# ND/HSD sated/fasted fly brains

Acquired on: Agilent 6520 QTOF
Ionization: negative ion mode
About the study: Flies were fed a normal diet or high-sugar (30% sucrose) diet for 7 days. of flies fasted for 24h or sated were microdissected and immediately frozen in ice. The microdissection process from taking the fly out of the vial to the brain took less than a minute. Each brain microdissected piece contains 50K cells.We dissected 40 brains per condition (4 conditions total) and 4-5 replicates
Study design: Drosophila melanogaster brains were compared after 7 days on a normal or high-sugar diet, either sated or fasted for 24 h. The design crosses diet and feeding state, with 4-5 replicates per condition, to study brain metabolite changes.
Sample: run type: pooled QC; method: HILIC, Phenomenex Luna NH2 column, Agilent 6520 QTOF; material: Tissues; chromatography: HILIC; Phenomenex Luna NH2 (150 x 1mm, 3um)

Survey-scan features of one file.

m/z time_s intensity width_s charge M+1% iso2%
270.926 1158 9.3e2 9 - - -
390.849 1158 8.9e2 12 - - -
352.860 1159 2.2e3 23 - - -
98.954 1159 1.1e3 23 - - -
308.879 1159 9.3e2 12 - - -
408.869 1160 2.1e3 12 - - -
172.070 1160 7.1e2 9 - - -
207.069 1161 1.9e3 13 - - -
412.826 1161 1.2e3 10 - - -
395.866 1161 9.7e2 20 - - -
440.872 1162 1.4e3 19 - - -
504.857 1162 9.2e2 15 - - -
198.955 1163 2.2e3 7 - - -
412.306 1163 1.4e3 9 1 31 -
289.952 1163 1.4e3 5 - - -
365.930 1163 1.3e3 6 - - -
257.927 1163 1.2e3 16 - - -
192.903 1163 1.2e3 10 - - -
367.926 1163 1.0e3 5 - - -
473.841 1163 8.2e2 11 - - -
430.835 1163 7.6e2 8 - - -
444.905 1164 2.1e3 5 - - -
155.947 1164 1.6e3 29 - - -
132.937 1164 1.3e3 25 - - -
456.834 1164 1.2e3 14 - - -
587.031 1164 9.6e2 8 - - -
257.923 1164 9.1e2 20 - - -
272.883 1164 7.6e2 6 - - -
116.963 1165 2.2e3 25 - - -
474.841 1165 2.1e3 13 1 40 30
233.924 1165 1.7e3 16 - - -
439.873 1165 7.2e2 17 - - -
134.971 1165 7.1e2 12 - - -
208.937 1166 1.7e3 8 - - -
534.810 1166 1.2e3 13 - - -
194.939 1167 1.9e3 8 - - -
145.015 1167 1.3e3 9 - - -
270.880 1167 1.2e3 25 - - -
138.940 1167 1.1e3 19 - - -
210.917 1168 1.4e3 16 - - -
338.896 1168 1.4e3 22 - - -
306.077 1168 1.2e3 25 - - -
259.922 1168 9.2e2 17 - - -
784.149 1169 1.8e3 8 1 40 -
156.946 1169 1.7e3 14 - - -
657.962 1169 1.5e3 5 - - -
595.004 1169 1.4e3 4 - - -
664.118 1169 9.6e2 8 - - -
122.969 1169 7.7e2 14 - - -
399.030 1169 7.5e2 5 - - -
504.000 1170 2.1e3 7 - - -
406.022 1170 2.1e3 5 - - -
294.884 1170 2.0e3 6 - - -
134.048 1170 1.7e3 7 - - -
390.864 1170 1.7e3 6 - - -
383.056 1170 1.6e3 5 - - -
528.006 1170 8.8e2 5 - - -
481.990 1171 2.0e3 6 - - -
708.136 1171 1.9e3 6 - - -
272.873 1171 1.8e3 7 - - -
372.860 1171 1.1e3 8 - - -
363.082 1171 6.9e2 5 - - -
481.033 1172 1.0e3 6 - - -
389.052 1172 7.1e2 8 - - -
112.937 1173 2.3e3 8 - - -
248.972 1173 1.4e3 14 - - -
150.934 1173 9.4e2 66 - - -
278.921 1173 7.1e2 8 - - -
512.082 1174 1.0e3 8 - - -
350.847 1174 8.6e2 16 - - -
214.937 1175 1.4e3 11 - - -
256.895 1176 1.9e3 8 - - -
353.027 1176 1.5e3 11 - - -
143.014 1176 9.4e2 7 - - -
118.952 1177 1.1e3 40 - - -
202.976 1177 1.1e3 9 - - -
276.897 1177 1.0e3 9 - - -
298.877 1177 7.6e2 9 - - -
996.011 1178 1.1e3 60 - - -
274.901 1178 8.2e2 9 - - -
300.949 1180 1.0e3 7 - - -
312.884 1183 9.9e2 6 - - -
434.858 1183 8.3e2 12 - - -
996.015 1184 9.4e2 13 - - -
316.879 1184 8.3e2 6 - - -
360.871 1184 7.6e2 14 - - -
414.842 1186 9.1e2 20 - - -
428.851 1186 7.9e2 9 - - -
291.031 1190 1.1e3 11 - - -
472.817 1190 8.1e2 24 - - -
272.868 1191 2.0e3 19 - - -
276.894 1191 1.2e3 12 - - -
454.832 1191 1.2e3 13 - - -
280.909 1191 9.1e2 30 - - -
428.857 1192 9.4e2 14 - - -
158.929 1192 7.5e2 15 - - -
298.872 1193 8.8e2 23 - - -
492.790 1194 8.6e2 26 - - -
196.930 1195 1.7e3 44 - - -
255.232 1195 1.2e3 30 - - -
376.842 1195 1.0e3 8 - - -
214.893 1195 9.2e2 6 - - -
152.930 1195 7.8e2 58 - - -
454.823 1196 1.2e3 13 - - -
394.846 1197 2.1e3 18 - - -
175.947 1198 2.3e3 35 - - -
260.909 1198 9.3e2 29 - - -
470.825 1198 7.4e2 16 - - -
256.901 1199 2.1e3 17 - - -
436.817 1199 2.0e3 25 - - -
572.762 1199 1.4e3 21 - - -
376.847 1199 1.3e3 28 - - -
276.893 1199 1.3e3 15 - - -
315.883 1199 1.0e3 18 - - -
375.851 1199 8.5e2 14 - - -
318.876 1199 7.2e2 23 - - -
237.903 1199 7.2e2 14 - - -
260.913 1200 1.2e3 6 - - -
452.815 1200 1.1e3 19 - - -
340.880 1200 1.0e3 16 - - -
691.975 1200 9.8e2 33 - - -
297.866 1200 7.4e2 15 - - -
476.825 1201 2.2e3 10 - - -
450.835 1201 2.1e3 22 - - -
214.934 1201 1.7e3 21 - - -
494.781 1201 1.6e3 15 - - -
514.784 1201 1.2e3 18 - - -
574.750 1201 9.9e2 15 - - -
983.994 1201 7.2e2 36 - - -
475.830 1201 7.0e2 10 - - -
556.797 1201 7.0e2 12 - - -
235.914 1202 2.1e3 12 - - -
512.792 1202 1.7e3 17 - - -
391.866 1202 1.3e3 5 - - -
339.887 1202 9.2e2 14 - - -
496.796 1202 8.1e2 23 - - -
574.760 1202 7.7e2 15 - - -
416.860 1203 1.9e3 8 - - -
354.850 1203 1.7e3 14 - - -
316.878 1203 1.4e3 16 - - -
396.854 1203 1.4e3 29 - - -
452.825 1203 1.2e3 11 - - -
358.883 1203 1.2e3 23 - - -
418.856 1203 1.1e3 12 - - -
274.894 1203 1.0e3 16 - - -
546.822 1203 7.4e2 20 - - -
408.879 1204 2.1e3 17 - - -
432.824 1204 1.9e3 18 1 37 -
278.920 1204 1.2e3 7 - - -
255.234 1204 1.2e3 17 - - -
253.923 1204 1.1e3 16 - - -
478.821 1204 1.0e3 14 1 37 -
554.808 1204 9.8e2 21 - - -
475.836 1204 9.0e2 13 - - -
335.893 1204 8.5e2 13 - - -
470.832 1204 8.3e2 7 - - -
536.797 1204 7.1e2 14 - - -
256.897 1205 1.8e3 43 - - -
337.894 1205 1.5e3 16 - - -
350.849 1205 1.4e3 15 - - -
435.816 1205 1.0e3 16 - - -
340.883 1205 9.2e2 7 - - -
510.802 1205 8.6e2 17 1 32 -
410.866 1205 8.0e2 10 - - -
398.854 1206 2.1e3 16 1 33 30
486.856 1206 1.9e3 14 - - -
468.844 1206 1.9e3 13 - - -
354.854 1206 1.6e3 23 - - -
310.900 1206 1.2e3 12 - - -
397.858 1206 9.8e2 12 - - -
295.881 1206 8.9e2 18 - - -
528.811 1206 6.8e2 14 - - -
156.942 1207 2.2e3 19 - - -
580.803 1207 7.8e2 12 - - -
426.885 1207 7.3e2 11 - - -
143.106 1208 7.0e2 21 - - -
236.025 1210 1.7e3 9 - - -
284.977 1212 1.1e3 5 - - -
112.938 1212 8.3e2 9 - - -
194.941 1214 2.0e3 7 - - -
202.974 1214 1.7e3 9 - - -
138.936 1214 8.7e2 34 - - -
143.010 1214 7.0e2 9 - - -
354.041 1215 8.8e2 10 - - -
270.877 1215 8.5e2 10 - - -
78.045 1216 8.7e2 12 - - -
255.231 1217 9.2e2 11 - - -
374.853 1217 8.5e2 17 - - -
334.872 1218 1.0e3 20 - - -
283.263 1218 8.5e2 20 - - -
554.122 1219 8.8e2 8 - - -
141.016 1219 7.0e2 19 - - -
691.975 1220 8.6e2 24 - - -
272.089 1220 6.9e2 13 - - -
210.914 1221 1.5e3 19 - - -
150.937 1221 1.0e3 39 - - -
649.099 1222 2.3e3 9 - - -
306.075 1222 1.7e3 17 - - -
176.933 1222 1.4e3 66 - - -
671.086 1222 7.4e2 10 - - -
259.919 1222 7.1e2 12 - - -
192.908 1223 2.0e3 11 - - -
196.917 1223 1.3e3 9 - - -
176.977 1223 8.9e2 18 - - -
428.835 1225 1.5e3 11 1 35 -
248.973 1226 1.9e3 9 - - -
171.141 1226 6.8e2 9 - - -
255.234 1227 1.2e3 43 - - -
212.908 1227 8.8e2 38 - - -
157.124 1228 1.8e3 129 - - -
270.886 1228 1.6e3 10 - - -
430.835 1228 9.3e2 13 - - -
254.914 1230 9.0e2 6 - - -
956.974 1231 1.0e3 79 - - -
214.921 1231 1.0e3 20 - - -
173.076 1231 6.9e2 9 - - -
114.929 1232 7.5e2 16 - - -
354.849 1233 9.9e2 7 - - -
192.905 1234 1.6e3 19 - - -
143.108 1234 8.4e2 104 - - -
416.961 1234 7.8e2 22 - - -
440.029 1235 1.5e3 10 - - -
235.915 1235 7.1e2 36 - - -
134.932 1235 7.0e2 6 - - -
306.077 1236 2.0e3 31 - - -
370.020 1236 1.8e3 10 - - -
384.032 1236 1.6e3 10 - - -
518.004 1236 9.9e2 9 - - -
400.007 1236 9.1e2 7 - - -
176.982 1236 8.8e2 17 - - -
260.918 1236 8.3e2 34 - - -
208.933 1236 7.9e2 7 - - -
176.045 1236 7.4e2 83 - - -
984.002 1236 6.9e2 22 - - -
196.924 1237 9.9e2 8 - - -
430.833 1237 9.6e2 23 - - -
286.911 1238 1.2e3 16 - - -
370.864 1238 1.2e3 8 - - -
401.994 1238 8.8e2 5 - - -
330.902 1239 1.5e3 46 - - -
173.078 1239 8.6e2 28 - - -
374.858 1239 7.4e2 19 - - -
311.902 1239 7.1e2 12 - - -
380.906 1239 6.8e2 24 - - -
456.830 1240 1.3e3 23 - - -
214.927 1240 1.1e3 6 - - -
259.922 1240 8.9e2 43 - - -
354.855 1240 7.5e2 24 - - -
398.864 1241 1.3e3 8 - - -
440.871 1242 1.0e3 29 - - -
248.974 1242 7.7e2 25 - - -
212.911 1243 1.0e3 24 - - -
314.893 1245 8.2e2 14 - - -
518.852 1245 8.1e2 28 - - -
1030.010 1248 9.0e2 99 - - -
398.860 1249 1.4e3 14 - - -
374.860 1249 7.3e2 20 - - -
996.009 1252 9.9e2 16 - - -
318.890 1253 8.0e2 10 - - -
247.057 1253 7.3e2 5 - - -
122.967 1254 8.1e2 24 - - -
380.901 1254 6.9e2 8 - - -
150.937 1255 9.1e2 19 - - -
186.989 1258 7.8e2 10 - - -
137.026 1258 7.1e2 16 - - -
134.972 1259 1.1e3 144 - - -
94.981 1260 7.3e2 69 - - -
983.997 1260 7.0e2 9 - - -
407.002 1261 9.0e2 6 - - -
212.916 1261 6.8e2 13 - - -
318.885 1262 8.1e2 26 - - -
141.017 1262 7.8e2 43 - - -
369.021 1263 2.1e3 10 - - -
580.971 1264 2.1e3 10 1 29 20
401.993 1264 6.8e2 11 - - -
456.835 1265 1.5e3 6 - - -
384.995 1265 1.2e3 12 - - -
658.951 1265 8.7e2 7 - - -
562.958 1265 8.3e2 8 - - -
150.940 1266 1.0e3 24 - - -
260.919 1266 9.6e2 51 - - -
314.892 1266 8.9e2 27 - - -
598.983 1266 6.8e2 8 - - -
157.122 1268 1.3e3 10 - - -
318.891 1268 7.8e2 6 - - -
552.815 1268 7.3e2 19 - - -
288.910 1269 1.2e3 36 - - -
414.871 1270 1.5e3 34 - - -
214.912 1270 1.1e3 8 - - -
956.980 1270 9.0e2 12 - - -
494.937 1270 7.6e2 71 - - -
246.064 1270 6.8e2 10 - - -
311.900 1271 7.4e2 22 - - -
691.975 1273 1.1e3 26 - - -
1002.922 1273 1.1e3 34 - - -
274.881 1274 1.5e3 17 - - -
358.880 1275 1.1e3 68 - - -
186.997 1275 7.4e2 5 - - -
318.887 1276 8.3e2 11 - - -
371.867 1277 8.4e2 33 - - -
442.870 1277 7.4e2 38 - - -
176.931 1279 9.8e2 16 - - -
354.852 1279 9.4e2 25 - - -
196.904 1279 8.6e2 8 - - -
275.019 1281 1.2e3 8 - - -
439.874 1281 8.7e2 66 - - -
254.959 1281 8.2e2 12 - - -
601.326 1282 7.3e2 7 - - -
212.911 1283 8.5e2 25 - - -
176.980 1284 7.5e2 32 - - -
414.872 1285 1.8e3 20 - - -
214.918 1285 1.3e3 9 - - -
533.811 1285 8.3e2 37 - - -
208.934 1287 2.0e3 25 - - -
165.135 1287 1.0e3 11 - - -
318.888 1287 9.8e2 22 - - -
330.902 1288 1.3e3 73 - - -
350.857 1288 7.8e2 12 - - -
167.023 1290 7.5e2 15 - - -
579.811 1290 7.2e2 17 - - -
150.936 1291 9.2e2 29 - - -
374.857 1291 7.4e2 24 - - -
121.130 1292 1.2e3 91 - - -
354.856 1292 1.1e3 18 - - -
364.889 1292 9.8e2 48 - - -
186.981 1292 9.6e2 9 - - -
255.233 1292 9.6e2 34 - - -
656.795 1292 7.8e2 15 - - -
126.056 1293 8.9e2 7 - - -
490.798 1293 6.9e2 29 - - -
248.024 1294 2.0e3 8 - - -
432.824 1294 7.7e2 10 - - -
380.903 1295 9.4e2 17 - - -
638.785 1295 7.6e2 21 - - -
430.838 1296 1.0e3 13 - - -
956.974 1296 1.0e3 73 - - -
450.945 1298 1.0e3 9 - - -
314.882 1298 8.2e2 7 - - -
586.921 1298 7.9e2 10 - - -
455.971 1299 1.4e3 17 - - -
374.972 1299 7.9e2 15 - - -
111.009 1300 2.2e3 11 - - -
371.974 1300 1.5e3 15 - - -
89.044 1300 9.7e2 12 - - -
198.954 1300 8.4e2 19 - - -
293.995 1300 7.6e2 10 - - -
176.979 1300 7.5e2 16 - - -
129.019 1300 7.0e2 22 - - -
196.037 1301 2.2e3 14 - - -
179.030 1301 2.1e3 12 - - -
417.096 1301 1.9e3 17 - - -
199.043 1301 1.6e3 13 - - -
152.046 1301 1.4e3 12 - - -
534.944 1301 1.3e3 24 - - -
431.112 1301 7.9e2 12 - - -
161.021 1301 7.2e2 15 - - -
176.932 1302 1.5e3 18 - - -
508.947 1302 1.1e3 14 - - -
90.020 1302 9.4e2 12 - - -
411.076 1302 7.2e2 11 - - -
192.024 1303 1.5e3 15 - - -
248.972 1304 7.4e2 21 - - -
259.921 1305 1.3e3 64 - - -
272.878 1309 1.1e3 11 - - -
173.077 1309 9.4e2 40 - - -
577.816 1310 7.0e2 10 - - -
1002.923 1311 1.1e3 56 - - -
442.865 1311 8.5e2 12 - - -
533.813 1311 8.3e2 15 - - -
137.936 1312 1.0e3 68 - - -
270.927 1312 6.9e2 16 - - -
196.915 1313 8.5e2 6 - - -
184.987 1313 8.3e2 18 - - -
374.854 1313 8.1e2 17 - - -
212.913 1314 8.1e2 20 - - -
155.061 1314 7.9e2 78 - - -
152.932 1314 7.8e2 25 - - -
455.830 1314 7.6e2 23 - - -
274.882 1315 2.0e3 85 - - -
165.135 1315 9.3e2 44 - - -
500.839 1315 8.9e2 51 - - -
254.955 1315 8.4e2 19 - - -
354.853 1316 9.2e2 19 - - -
150.937 1316 7.7e2 7 - - -
517.848 1317 9.0e2 32 - - -
390.864 1319 9.2e2 19 - - -
296.878 1319 6.9e2 22 - - -
552.821 1320 1.0e3 22 - - -
288.911 1321 1.7e3 16 - - -
252.924 1321 1.2e3 28 - - -
314.891 1321 9.4e2 12 - - -
233.047 1321 8.8e2 6 - - -
176.045 1321 8.5e2 35 - - -
272.883 1322 1.1e3 13 - - -
390.868 1322 9.8e2 15 - - -
577.819 1322 9.2e2 12 - - -
254.907 1323 1.3e3 80 - - -
343.999 1323 7.3e2 18 - - -
114.926 1324 1.1e3 67 - - -
638.783 1324 7.8e2 46 - - -
